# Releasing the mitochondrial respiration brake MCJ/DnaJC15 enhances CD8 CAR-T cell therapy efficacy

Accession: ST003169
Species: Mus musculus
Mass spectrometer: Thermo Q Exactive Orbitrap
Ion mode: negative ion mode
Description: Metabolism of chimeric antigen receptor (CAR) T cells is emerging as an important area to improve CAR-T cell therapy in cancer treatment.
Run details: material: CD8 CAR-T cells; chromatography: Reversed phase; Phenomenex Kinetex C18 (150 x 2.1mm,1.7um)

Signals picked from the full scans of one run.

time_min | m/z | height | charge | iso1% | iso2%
2.08 | 92.726 | 2.3e5 | - | - | -
2.08 | 215.051 | 2.1e5 | - | - | -
2.08 | 311.117 | 2.0e5 | - | - | -
2.08 | 830.591 | 1.9e5 | - | - | -
2.08 | 819.595 | 1.9e5 | - | - | -
2.08 | 772.513 | 1.8e5 | - | - | -
2.08 | 808.513 | 1.7e5 | - | - | -
2.08 | 932.587 | 1.5e5 | 1 | 64 | -
2.08 | 225.186 | 1.3e5 | - | - | -
2.08 | 918.571 | 1.2e5 | - | - | -
2.08 | 92.837 | 1.1e5 | - | - | -
2.08 | 293.140 | 1.1e5 | - | - | -
2.08 | 165.128 | 9.8e4 | - | - | -
2.08 | 239.066 | 9.6e4 | - | - | -
2.08 | 872.528 | 9.2e4 | - | - | -
2.08 | 257.103 | 8.7e4 | - | - | -
2.08 | 226.025 | 8.4e4 | - | - | -
2.09 | 97.328 | 1.2e5 | - | - | -
2.09 | 828.576 | 9.5e4 | - | - | -
2.09 | 281.176 | 1.8e5 | - | - | -
2.09 | 361.223 | 1.6e5 | - | - | -
2.09 | 179.071 | 1.4e5 | - | - | -
2.09 | 327.254 | 1.3e5 | - | - | -
2.09 | 389.236 | 9.6e4 | - | - | -
2.10 | 224.032 | 3.4e5 | - | - | -
2.10 | 607.440 | 1.8e5 | - | - | -
2.10 | 212.075 | 1.6e5 | - | - | -
2.10 | 307.183 | 1.4e5 | - | - | -
2.10 | 832.535 | 9.8e4 | - | - | -
2.10 | 269.212 | 9.5e4 | - | - | -
2.10 | 283.192 | 6.2e5 | 1 | 19 | -
2.10 | 251.165 | 2.1e5 | - | - | -
2.10 | 242.056 | 2.1e5 | - | - | -
2.10 | 399.239 | 1.5e5 | - | - | -
2.11 | 287.223 | 4.5e5 | - | - | -
2.11 | 421.263 | 1.9e5 | - | - | -
2.11 | 259.137 | 1.6e5 | - | - | -
2.11 | 773.516 | 1.2e5 | - | - | -
2.11 | 636.474 | 1.0e5 | - | - | -
2.11 | 583.349 | 7.7e4 | - | - | -
